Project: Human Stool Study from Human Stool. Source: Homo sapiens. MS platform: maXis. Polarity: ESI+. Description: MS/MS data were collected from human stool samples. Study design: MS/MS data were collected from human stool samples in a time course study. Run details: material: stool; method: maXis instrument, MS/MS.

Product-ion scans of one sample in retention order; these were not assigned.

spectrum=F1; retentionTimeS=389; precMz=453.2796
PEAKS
145.0168(34); 147.0610(33); 187.0826(34); 189.0436(62); 207.0557(37); 231.0471(38); 272.1163(35); 297.1678(41);
351.2503(149); 375.2489(98); 393.2595(97); 394.2701(31); 451.2679(48); 453.2803(1000)

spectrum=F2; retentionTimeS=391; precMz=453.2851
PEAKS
109.0986(61); 161.0678(43); 205.0193(43); 207.0561(52); 233.0754(55); 262.1286(75); 272.1098(68); 293.1525(49);
295.1981(46); 351.2563(109); 375.2525(79); 393.2643(103); 451.2742(50); 453.2879(1000)

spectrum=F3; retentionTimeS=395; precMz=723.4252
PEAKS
102.0662(377); 124.0788(328); 133.0838(847); 144.0741(333); 146.0926(420); 155.0956(264); 166.0879(409); 168.1037(128);
175.0879(160); 177.1095(1000); 178.1114(176); 210.1107(145); 221.1369(196); 254.1399(205)

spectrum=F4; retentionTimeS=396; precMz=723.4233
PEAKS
102.0655(623); 111.0702(181); 124.0786(1000); 131.0544(168); 133.0826(828); 146.0918(256); 166.0865(272); 177.1081(719);
188.0997(264); 210.1133(153); 221.1351(332); 232.1221(357); 267.1514(182); 569.3021(180)

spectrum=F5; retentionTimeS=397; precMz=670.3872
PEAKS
124.0784(433); 133.0832(700); 144.0729(738); 146.0908(329); 155.0949(283); 166.0863(485); 175.0901(311); 177.1082(1000);
188.0981(620); 210.1112(594); 233.0639(339); 262.1209(271); 481.2557(229); 525.2815(244)

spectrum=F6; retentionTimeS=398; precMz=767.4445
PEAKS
102.0647(426); 111.0782(165); 124.0781(474); 133.0827(1000); 134.0872(208); 144.0732(323); 146.0893(490); 155.0973(335);
166.0872(251); 177.1097(790); 178.1107(232); 188.0977(183); 221.1102(326); 221.1297(213)

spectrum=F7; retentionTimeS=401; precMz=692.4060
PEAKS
102.0666(378); 122.0695(116); 124.0792(604); 133.0851(1000); 144.0754(340); 146.0912(205); 166.0885(399); 168.1026(185);
177.1102(718); 178.1108(126); 188.1031(257); 210.1116(143); 221.1389(225); 394.2124(124)

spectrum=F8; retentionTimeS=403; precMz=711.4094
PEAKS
102.0666(456); 124.0808(379); 133.0858(772); 134.0904(186); 144.0759(224); 146.0928(156); 177.1125(424); 188.1017(152);
221.1426(176); 235.7936(233); 277.0990(122); 279.1344(1000); 280.1364(344); 446.3391(167)

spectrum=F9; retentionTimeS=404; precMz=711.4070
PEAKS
102.0688(504); 124.0798(194); 133.0870(575); 135.0948(136); 144.0779(148); 146.0958(311); 155.0953(183); 166.0899(203);
177.1149(646); 199.1131(195); 279.1346(1000); 280.1420(145); 446.3381(189); 597.3375(145)

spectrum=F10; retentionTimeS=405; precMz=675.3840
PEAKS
102.0677(508); 110.0734(304); 115.0177(258); 122.0720(1000); 123.0774(589); 124.0841(615); 133.0877(617); 149.0831(962);
167.0930(686); 168.1035(265); 177.1122(290); 283.1212(498); 657.3730(262); 675.3777(737)

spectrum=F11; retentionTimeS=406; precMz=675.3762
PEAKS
110.0707(381); 122.0699(914); 123.0781(388); 124.0853(603); 133.0849(295); 149.0815(496); 167.0920(526); 177.0547(299);
188.1004(300); 253.1078(626); 265.1083(396); 283.1228(447); 405.2267(363); 675.3776(1000)

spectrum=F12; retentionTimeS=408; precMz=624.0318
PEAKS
331.9510(35); 393.9717(30); 475.9914(34); 477.9889(55); 540.0060(141); 558.0175(40); 622.0291(1000)

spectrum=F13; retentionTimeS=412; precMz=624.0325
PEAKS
393.9698(44); 455.9847(36); 477.9875(55); 540.0055(131); 558.0155(45); 622.0286(1000); 624.0340(36)

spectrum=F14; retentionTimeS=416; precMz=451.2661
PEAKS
121.1013(194); 131.1402(187); 156.0934(180); 161.0971(187); 205.1986(206); 272.8190(192); 321.1683(194); 341.2424(367);
349.2279(272); 351.2515(303); 359.2444(346); 360.2569(201); 390.2361(249); 451.2675(1000)

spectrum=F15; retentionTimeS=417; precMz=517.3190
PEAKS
119.0870(172); 122.0698(1000); 123.0781(299); 124.0856(243); 139.0959(225); 144.0492(543); 149.0818(440); 167.0905(286);
181.0972(172); 265.1128(327); 283.1224(235); 323.2332(173); 485.2994(244); 486.3152(215)

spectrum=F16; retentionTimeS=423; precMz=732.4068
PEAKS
154.1103(80); 166.0877(96); 279.1328(1000); 280.1367(303); 363.2079(98); 437.1957(79); 438.3082(85); 439.1685(125);
442.2998(78); 483.1936(82); 488.3501(154); 490.1132(85); 490.3376(82); 622.0392(83)

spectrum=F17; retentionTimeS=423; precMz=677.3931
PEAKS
110.0729(350); 122.0712(865); 123.0770(536); 124.0857(625); 139.0969(193); 149.0821(360); 167.0934(447); 180.1020(212);
253.1119(422); 265.1111(330); 281.1071(211); 283.1217(265); 405.2205(200); 677.3893(1000)

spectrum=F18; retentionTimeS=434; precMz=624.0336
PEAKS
331.9537(36); 351.9582(33); 413.9766(35); 475.9943(37); 477.9888(64); 540.0059(172); 558.0146(50); 622.0284(1000)

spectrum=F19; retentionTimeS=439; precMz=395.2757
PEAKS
135.1171(123); 174.9906(125); 205.0817(132); 207.0734(122); 220.9895(174); 251.0603(191); 280.2584(290); 333.2428(143);
351.1763(136); 352.1435(129); 361.1791(131); 380.3141(125); 393.2597(905); 395.2746(1000)

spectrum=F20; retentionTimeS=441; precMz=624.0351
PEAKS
393.9713(39); 455.9878(31); 475.9925(48); 477.9901(69); 540.0047(202); 558.0174(54); 622.0298(1000); 624.0339(30)

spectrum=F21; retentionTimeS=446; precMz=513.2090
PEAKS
137.0585(214); 140.0660(177); 161.0969(139); 163.0732(206); 167.0696(412); 189.0529(170); 193.0854(411); 194.0929(146);
207.0986(145); 393.1703(202); 394.1578(180); 429.2348(148); 453.1907(206); 513.2086(1000)

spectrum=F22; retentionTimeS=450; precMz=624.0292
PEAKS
331.9535(37); 393.9713(52); 415.9694(40); 455.9844(41); 477.9884(70); 540.0054(143); 541.0079(39); 558.0158(69);
622.0286(1000)

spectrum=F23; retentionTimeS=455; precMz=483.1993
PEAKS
132.0945(169); 137.0570(1000); 149.0948(211); 163.0742(408); 191.1780(167); 217.1200(305); 217.1412(159); 270.1407(255);
278.2475(182); 363.1518(234); 366.2654(234); 368.2701(188); 423.1760(163); 483.1961(604)

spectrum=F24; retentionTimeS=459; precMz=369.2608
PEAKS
115.0538(157); 119.0494(190); 122.9985(147); 145.0292(317); 149.0956(226); 156.0286(147); 177.0551(593); 179.0630(149);
253.0958(155); 271.9268(209); 326.2293(175); 332.0952(164); 356.0784(190); 369.2560(1000)

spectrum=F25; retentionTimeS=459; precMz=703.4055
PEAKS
167.0935(118); 203.1367(112); 279.1342(1000); 280.1361(150); 293.2177(135); 330.6783(112); 358.1368(142); 360.1921(127);
366.0191(121); 369.2526(133); 413.2605(116); 430.3403(254); 536.5376(128); 701.3657(182)

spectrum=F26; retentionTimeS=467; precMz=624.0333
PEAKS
393.9688(44); 413.9759(35); 455.9908(35); 475.9939(44); 477.9890(55); 540.0052(156); 558.0168(58); 622.0286(1000);
624.0359(34)

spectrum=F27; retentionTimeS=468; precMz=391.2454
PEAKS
121.1012(312); 133.1022(478); 145.1015(680); 199.1475(296); 201.1669(429); 215.1763(546); 227.1770(298); 243.1714(273);
243.2015(283); 255.1705(271); 309.2581(1000); 355.2637(431); 389.2288(504); 391.2444(548)

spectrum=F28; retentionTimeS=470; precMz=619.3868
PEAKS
122.0703(122); 289.9469(115); 291.9337(107); 393.9705(107); 413.9742(112); 415.9753(161); 455.9843(215); 457.9844(121);
475.9936(231); 477.9889(426); 540.0038(1000); 541.0062(172); 558.0187(376); 619.3930(128)

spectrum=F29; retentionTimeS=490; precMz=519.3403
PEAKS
103.0349(51); 136.9320(50); 141.0658(1000); 248.9384(51); 307.2163(118); 339.1609(62); 417.3124(274); 419.3445(50);
420.8239(71); 443.3490(53); 459.3191(137); 460.3263(71); 482.4766(52); 519.3414(832)

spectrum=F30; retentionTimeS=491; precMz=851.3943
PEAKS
332.2231(31); 433.2555(116); 434.2578(54); 435.2706(108); 436.2746(63); 437.1920(1000); 437.2831(138); 438.1941(341);
438.2824(36); 439.2037(34); 439.3082(38); 567.1548(47); 567.2190(32)

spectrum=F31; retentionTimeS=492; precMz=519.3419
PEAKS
103.0402(59); 141.0651(1000); 142.0680(96); 201.1634(71); 234.9644(60); 281.0985(60); 341.2470(62); 374.6944(63);
417.3103(88); 418.3184(86); 459.3183(109); 460.3220(68); 517.3860(71); 519.3399(705)

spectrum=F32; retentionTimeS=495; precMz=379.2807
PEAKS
91.0556(121); 129.0249(111); 129.1017(142); 131.0559(90); 132.9583(142); 135.0753(87); 165.0849(87); 171.1153(87);
190.0774(87); 197.0462(90); 204.8908(90); 313.2111(95); 331.2096(115); 379.2802(1000)

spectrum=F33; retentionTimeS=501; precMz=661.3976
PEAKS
122.0714(405); 133.0675(96); 135.0797(120); 150.0640(109); 164.0675(93); 207.1419(93); 253.8457(97); 265.1064(109);
375.2563(109); 437.1851(93); 490.2053(95); 541.1978(92); 559.3619(117); 661.3970(1000)

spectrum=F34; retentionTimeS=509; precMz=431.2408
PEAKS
107.0829(307); 135.0798(680); 137.0951(260); 163.1414(241); 175.1221(263); 195.1389(445); 211.0540(248); 330.2047(288);
333.2424(245); 337.1938(263); 371.2125(266); 373.2330(426); 375.2489(461); 431.2383(1000)

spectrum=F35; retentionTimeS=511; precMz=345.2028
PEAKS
123.0493(110); 131.0879(162); 137.0602(1000); 151.0779(171); 157.1076(208); 161.1368(109); 175.1120(197); 181.1201(172);
209.0662(112); 231.1730(140); 238.0064(110); 249.1856(375); 277.1800(339); 323.1849(134)

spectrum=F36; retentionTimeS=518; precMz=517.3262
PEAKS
119.0842(137); 121.0415(344); 139.0497(1000); 140.0473(122); 177.0564(149); 184.0702(189); 245.0807(122); 341.2314(155);
371.0947(135); 431.2436(221); 449.2466(158); 449.2771(123); 457.3161(229); 517.3288(486)

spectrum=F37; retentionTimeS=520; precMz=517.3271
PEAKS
109.1011(107); 139.0508(1000); 140.0532(110); 141.0636(214); 158.9597(172); 184.0656(107); 348.1747(146); 378.8930(114);
414.8801(107); 415.2906(125); 431.2486(122); 433.3079(127); 458.3079(120); 517.3233(573)

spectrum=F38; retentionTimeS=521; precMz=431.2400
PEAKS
119.0856(177); 131.0924(203); 133.0630(155); 195.1366(245); 233.1159(144); 295.1506(179); 329.2085(551); 330.2046(203);
335.1842(146); 346.2412(136); 353.2054(302); 371.2237(458); 373.2320(134); 431.2377(1000)

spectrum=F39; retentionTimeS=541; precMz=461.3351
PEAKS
123.1111(85); 135.0861(85); 137.0952(89); 139.0502(91); 139.1205(90); 141.0646(695); 143.0750(86); 165.0841(120);
170.8010(88); 171.0921(95); 304.2570(88); 309.9095(94); 431.1881(91); 461.3340(1000)

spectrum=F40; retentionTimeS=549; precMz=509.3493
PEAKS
98.9753(581); 158.9951(322); 192.1074(664); 201.1136(842); 231.1341(343); 305.1796(333); 307.1560(879); 316.2169(470);
325.1660(458); 346.2278(1000); 346.7276(727); 365.2020(329); 425.2216(609); 426.2195(336)

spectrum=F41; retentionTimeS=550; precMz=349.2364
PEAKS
94.0714(62); 98.9752(129); 119.0892(64); 133.0867(65); 135.0742(63); 171.0993(65); 183.0539(70); 192.1053(157);
204.8283(71); 285.1794(62); 307.1439(90); 323.1920(64); 334.3427(62); 349.2319(1000)

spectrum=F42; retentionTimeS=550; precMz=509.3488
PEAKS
98.9746(1000); 114.0897(409); 171.1005(343); 189.1237(304); 192.1083(843); 201.1134(807); 231.1348(854); 232.1383(298);
305.1772(446); 307.1576(752); 325.1685(493); 346.2248(893); 346.7273(639); 425.2178(464)

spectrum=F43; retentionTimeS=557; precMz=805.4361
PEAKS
295.1167(204); 307.1573(236); 310.1788(195); 316.7139(180); 323.1273(171); 325.1688(215); 365.2027(809); 366.2054(309);
415.2228(171); 415.2598(162); 421.2999(176); 479.1886(1000); 480.1980(222); 483.1876(162)

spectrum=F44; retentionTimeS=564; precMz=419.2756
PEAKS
109.1051(53); 152.1866(54); 191.0983(50); 199.1501(52); 253.7951(62); 306.0615(54); 315.2321(90); 316.2316(70);
321.1724(52); 359.2563(237); 360.2605(97); 385.2103(49); 417.2583(312); 419.2776(1000)

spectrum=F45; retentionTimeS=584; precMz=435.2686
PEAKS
114.0915(99); 125.0209(147); 160.0966(146); 182.0552(192); 195.0619(147); 251.0548(109); 269.1401(107); 303.2272(110);
331.2083(103); 340.8990(92); 347.1806(1000); 348.1869(192); 415.2398(94); 435.2722(112)

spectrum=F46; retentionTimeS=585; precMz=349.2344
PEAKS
98.0613(131); 137.0605(1000); 138.0696(131); 161.0972(146); 176.9050(140); 177.0911(166); 192.9136(127); 244.1078(187);
249.1303(132); 249.2715(123); 254.1407(123); 299.1567(123); 309.1611(168); 349.2356(323)

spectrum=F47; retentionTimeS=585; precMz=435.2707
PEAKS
93.0659(135); 125.0211(139); 137.0570(111); 160.0961(217); 165.0504(129); 182.0528(146); 195.0638(325); 245.1501(152);
295.1514(125); 307.1555(216); 319.1945(192); 337.2030(107); 347.1835(1000); 348.1923(236)

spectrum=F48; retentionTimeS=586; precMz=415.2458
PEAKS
49.9994(244); 106.0766(227); 167.1090(231); 168.9332(268); 187.1050(321); 228.1414(234); 315.2281(381); 327.2141(234);
337.2073(288); 339.2302(445); 355.2250(418); 355.8537(227); 357.2349(799); 415.2461(1000)

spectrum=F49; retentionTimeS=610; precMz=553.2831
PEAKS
331.2139(41); 452.2569(49); 453.2626(51); 465.2379(53); 480.2193(53); 481.2610(44); 509.2558(59); 510.2584(84);
525.2809(88); 526.2924(72); 536.2771(46); 551.2653(42); 551.3574(241); 553.2806(1000)

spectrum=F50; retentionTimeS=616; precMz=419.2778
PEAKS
107.0835(185); 132.9998(130); 135.1180(317); 136.1172(177); 147.8170(125); 186.1329(125); 243.1708(141); 315.2209(164);
333.1641(128); 351.2552(124); 357.2802(236); 358.2864(189); 417.2621(192); 419.2770(1000)

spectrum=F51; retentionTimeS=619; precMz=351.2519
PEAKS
64.0081(62); 97.0032(57); 109.0970(68); 111.0415(77); 121.1079(64); 128.0607(78); 130.0726(57); 144.9957(70);
163.1194(104); 273.0361(70); 307.1939(62); 311.1670(59); 339.2206(61); 351.2511(1000)

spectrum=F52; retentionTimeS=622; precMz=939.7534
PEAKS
339.2209(191); 340.2239(53); 357.2318(339); 358.2343(89); 375.2409(154); 376.2444(39); 639.4874(1000); 640.4894(378);
641.4925(99)

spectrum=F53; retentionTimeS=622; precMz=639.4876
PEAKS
321.2085(341); 323.2555(592); 324.2608(106); 337.2708(1000); 338.2746(208); 339.2195(677); 340.2229(130); 341.2137(84);
357.2321(985); 358.2340(153); 375.2407(460); 376.2404(80); 377.2523(50); 639.4854(213)

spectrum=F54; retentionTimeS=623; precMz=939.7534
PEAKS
339.2209(222); 340.2246(56); 357.2317(381); 358.2347(101); 375.2417(185); 376.2458(31); 639.4882(1000); 640.4899(409);
641.4932(100)

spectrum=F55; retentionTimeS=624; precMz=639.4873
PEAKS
321.2106(220); 323.2543(584); 324.2582(102); 327.2265(90); 337.2720(956); 338.2746(202); 339.2193(1000); 340.2220(188);
341.2102(112); 357.2309(905); 358.2362(229); 375.2417(310); 376.2447(102); 639.4853(250)

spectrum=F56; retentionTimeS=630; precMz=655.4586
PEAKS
321.2410(634); 323.2534(236); 327.2296(1000); 328.2307(303); 336.1745(340); 337.1808(614); 339.1825(220); 351.2505(764);
352.2544(525); 354.1891(200); 355.1936(711); 356.1935(279); 359.2557(958); 371.1854(184)

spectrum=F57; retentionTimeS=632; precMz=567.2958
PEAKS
107.0842(19); 264.1559(22); 270.1469(25); 327.2285(23); 328.2347(27); 508.2798(46); 509.2755(24); 518.8901(21);
537.2512(41); 538.2538(24); 550.3047(19); 551.2677(28); 552.2639(40); 567.2975(1000)

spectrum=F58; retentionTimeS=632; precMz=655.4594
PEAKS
321.2400(625); 323.2553(230); 324.2597(206); 327.2283(833); 336.1776(418); 337.1812(835); 338.1838(217); 351.2501(725);
352.2533(631); 354.1890(213); 355.1920(1000); 357.1956(192); 359.2563(946); 371.1890(201)

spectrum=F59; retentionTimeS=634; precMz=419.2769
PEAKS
118.0821(101); 137.0589(370); 138.0615(144); 151.1269(101); 165.0878(103); 175.1194(102); 191.1087(115); 192.0643(105);
321.2007(102); 339.2263(103); 357.2308(101); 359.2608(114); 417.2522(220); 419.2761(1000)

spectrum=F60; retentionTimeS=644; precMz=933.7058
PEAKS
337.2049(101); 355.2151(200); 356.2177(39); 373.2267(125); 635.4566(1000); 636.4595(436); 637.4642(99)

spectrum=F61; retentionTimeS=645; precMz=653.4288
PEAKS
215.0588(271); 271.0849(183); 273.0788(131); 289.0944(170); 321.2386(142); 353.1760(414); 355.1788(216); 371.1877(1000);
372.1898(297); 373.1880(441); 374.1895(124); 375.1847(209); 391.2012(128); 653.4320(120)

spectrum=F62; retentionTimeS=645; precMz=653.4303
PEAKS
215.0576(280); 271.0831(210); 321.2384(194); 352.1731(183); 353.1766(392); 355.1758(198); 370.1895(161); 371.1884(1000);
372.1900(317); 373.1879(529); 374.1910(212); 375.1848(198); 651.4280(158); 653.4238(203)

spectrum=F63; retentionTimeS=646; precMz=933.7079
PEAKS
337.2054(86); 355.2159(259); 356.2189(44); 373.2269(105); 635.4561(1000); 636.4604(380); 637.4626(88)

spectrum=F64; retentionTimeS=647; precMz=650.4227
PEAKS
215.0566(160); 271.0833(118); 321.2393(373); 349.2350(161); 352.1716(249); 353.1776(327); 354.1819(116); 355.1776(171);
370.1888(183); 371.1875(1000); 372.1918(232); 373.1880(231); 391.1997(135); 650.4237(113)

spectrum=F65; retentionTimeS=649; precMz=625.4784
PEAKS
321.2405(239); 322.2419(95); 323.2471(41); 324.2472(38); 325.2108(63); 327.2296(1000); 328.2322(272); 329.2415(41);
540.0076(49); 622.0283(233); 623.0319(151)

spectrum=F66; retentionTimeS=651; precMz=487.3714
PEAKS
126.0240(92); 131.0925(95); 133.1037(104); 140.0741(107); 245.2289(125); 321.2845(124); 337.2075(844); 339.2073(102);
355.2157(1000); 356.2187(289); 357.2223(101); 373.2260(637); 374.2282(157); 485.3608(208)

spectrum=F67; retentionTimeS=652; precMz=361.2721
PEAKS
98.9780(210); 136.1219(156); 142.1284(166); 149.1274(138); 159.0954(140); 163.0789(143); 168.1045(141); 176.0838(140);
245.2323(186); 264.2401(169); 321.2358(214); 337.2047(423); 355.2098(311); 361.2708(1000)

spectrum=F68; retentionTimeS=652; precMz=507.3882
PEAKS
121.1036(151); 151.0781(200); 189.1207(295); 198.1263(1000); 209.0866(179); 213.1212(156); 321.2402(193); 337.2057(534);
355.2162(935); 356.2180(214); 358.2612(432); 358.7650(211); 373.2268(497); 377.2296(185)

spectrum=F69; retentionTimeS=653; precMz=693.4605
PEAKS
321.2416(500); 353.1758(223); 355.1750(245); 358.2619(740); 358.7645(288); 370.1790(346); 371.1857(1000); 372.1890(276);
373.1892(467); 374.1927(327); 375.1908(334); 388.1903(555); 393.2085(263); 395.2744(235)

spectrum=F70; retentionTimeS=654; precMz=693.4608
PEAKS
299.2549(252); 321.2372(268); 354.1890(306); 358.2599(542); 370.1805(472); 371.1899(1000); 373.1886(626); 374.1863(430);
388.1888(801); 389.1874(420); 391.2414(273); 395.2092(436); 395.2692(463); 397.1983(485)

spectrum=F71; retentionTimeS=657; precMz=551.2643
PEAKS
194.1249(71); 423.2120(69); 423.2564(171); 424.2478(76); 450.2253(80); 463.2218(69); 494.2332(80); 495.2775(165);
497.2967(76); 522.2667(77); 523.2693(519); 524.2740(159); 525.2757(69); 551.2670(1000)

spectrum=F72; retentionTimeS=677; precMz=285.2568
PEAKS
131.0834(571); 132.0844(571); 133.0966(766); 135.0801(732); 147.1160(571); 153.1299(612); 157.1043(589); 161.0962(1000);
187.1523(600); 216.1102(743); 223.1242(549); 227.1450(646); 253.1321(703); 269.2256(686)

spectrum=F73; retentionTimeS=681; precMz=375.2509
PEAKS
113.0604(159); 125.0463(94); 149.1274(90); 163.1448(88); 173.1329(83); 193.0214(83); 232.0794(92); 232.1612(91);
284.2608(90); 293.2446(167); 294.2401(84); 344.1513(84); 373.2326(166); 375.2499(1000)

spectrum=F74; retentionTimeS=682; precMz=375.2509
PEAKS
91.0519(79); 95.0856(84); 113.0609(212); 120.0841(83); 154.1079(79); 168.0739(93); 174.1188(93); 201.1263(100);
202.1263(86); 229.1302(88); 233.0736(103); 293.2468(133); 345.1142(90); 375.2506(1000)

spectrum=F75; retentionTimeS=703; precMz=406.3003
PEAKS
113.0078(184); 128.0674(204); 133.0984(224); 145.0222(192); 149.0255(194); 165.0163(274); 177.9748(187); 179.0105(314);
187.0245(304); 209.1325(204); 231.0310(211); 233.0694(187); 371.6773(187); 406.2993(1000)

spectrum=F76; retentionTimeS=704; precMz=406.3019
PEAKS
46.0307(317); 91.0548(405); 135.9851(286); 163.0358(370); 169.0239(476); 179.0238(335); 187.9708(308); 189.1636(366);
199.0070(366); 281.1790(612); 288.2395(343); 372.1950(322); 404.2812(502); 406.2989(1000)

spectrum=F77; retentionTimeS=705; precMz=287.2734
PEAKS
95.0845(479); 107.0840(613); 119.0832(660); 131.0845(656); 135.0794(1000); 147.1164(794); 161.0971(433); 173.1322(593);
175.1513(462); 187.1451(441); 212.8818(719); 227.1776(555); 259.2043(433); 285.2211(845)

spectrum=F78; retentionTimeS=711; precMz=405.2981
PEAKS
115.0987(95); 137.0976(86); 151.9270(86); 162.9671(92); 164.0295(87); 171.0298(90); 173.9956(112); 176.0177(92);
187.1539(89); 264.2658(86); 299.1843(114); 317.2493(86); 319.1384(98); 405.2983(1000)

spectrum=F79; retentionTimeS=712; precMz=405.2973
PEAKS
111.1202(101); 164.9957(110); 169.1191(100); 185.8684(90); 216.0209(114); 246.1024(93); 337.2022(94); 348.1779(88);
355.2126(91); 371.1827(103); 377.2466(94); 387.1636(87); 403.2817(1000); 405.2954(950)

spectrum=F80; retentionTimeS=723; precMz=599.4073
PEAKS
107.0867(262); 109.0999(277); 147.1197(288); 187.0305(275); 227.0906(262); 283.0451(285); 303.2710(469); 304.2590(267);
321.2796(1000); 322.2864(283); 349.1983(306); 374.1967(288); 437.2168(433); 439.2153(327)

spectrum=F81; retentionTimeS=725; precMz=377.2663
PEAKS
95.0525(156); 113.0589(151); 125.0213(114); 153.9955(102); 156.9837(94); 175.1143(113); 181.0507(103); 209.0490(114);
235.0997(98); 273.1149(103); 295.2616(172); 302.2554(97); 334.1663(101); 377.2656(1000)

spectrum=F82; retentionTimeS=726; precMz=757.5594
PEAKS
377.2654(811); 378.2713(194); 379.2713(34); 403.2824(1000); 404.2856(224); 405.2861(37)

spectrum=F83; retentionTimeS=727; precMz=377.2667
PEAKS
105.0706(58); 113.0590(135); 116.9873(59); 145.1107(71); 146.1133(66); 155.0164(61); 159.0325(77); 191.0216(66);
199.0291(78); 199.8578(61); 295.2649(170); 296.2585(67); 309.8990(59); 377.2656(1000)

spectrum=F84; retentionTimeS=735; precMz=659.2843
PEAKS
175.1036(81); 209.0431(70); 229.1089(73); 241.0920(71); 301.1426(217); 302.1480(85); 377.2686(93); 378.2639(104);
381.2984(108); 430.3350(154); 523.2531(82); 534.0085(76); 639.4169(76); 659.2831(1000)

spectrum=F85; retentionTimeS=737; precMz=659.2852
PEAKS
109.0989(143); 291.9935(122); 293.2073(114); 301.1401(398); 319.2225(106); 335.2457(142); 364.3021(117); 381.2936(299);
382.2985(114); 391.1575(119); 400.7147(118); 403.2784(292); 657.3590(122); 659.2844(1000)

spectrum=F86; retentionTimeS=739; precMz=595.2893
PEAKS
338.1810(67); 445.6629(57); 447.2205(62); 461.2391(105); 463.2565(72); 505.2351(68); 506.2343(64); 533.2553(198);
534.2531(166); 535.2685(169); 536.2719(79); 580.2518(58); 593.2753(943); 595.2891(1000)

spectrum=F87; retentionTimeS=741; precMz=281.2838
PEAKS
109.0991(181); 122.0372(126); 134.0969(785); 135.1162(203); 149.0218(1000); 150.0265(157); 151.0267(224); 170.1082(128);
180.0945(236); 207.1193(136); 207.8896(197); 211.1307(222); 228.1264(126); 265.1880(126)

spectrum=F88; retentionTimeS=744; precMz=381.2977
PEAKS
95.0473(175); 105.0690(121); 113.0600(576); 119.0813(115); 135.1164(103); 159.1171(128); 221.1848(133); 239.2008(125);
240.2012(116); 285.2604(131); 295.1883(128); 298.2876(106); 331.2173(115); 381.2950(1000)

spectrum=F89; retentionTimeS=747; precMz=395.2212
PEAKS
116.9737(396); 131.0006(362); 158.9948(443); 170.9951(493); 173.0114(899); 174.9905(1000); 184.9874(432); 185.0117(629);
187.0032(359); 187.0248(409); 189.0048(792); 191.0000(446); 199.0230(581); 313.1659(362)

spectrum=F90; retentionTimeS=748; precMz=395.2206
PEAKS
130.9998(312); 141.0209(324); 158.9955(656); 170.9946(914); 173.0102(1000); 174.9895(908); 176.9844(353); 177.0038(314);
181.0513(301); 184.9855(441); 185.0104(441); 189.0051(682); 313.1673(362); 331.1759(368)

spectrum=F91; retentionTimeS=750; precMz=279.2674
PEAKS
95.0868(97); 95.9003(105); 121.1061(110); 123.1199(110); 140.0670(130); 142.0240(102); 149.0240(1000); 150.0244(184);
150.9778(100); 152.9897(104); 163.1524(109); 168.1074(125); 169.9708(110); 199.8719(184)
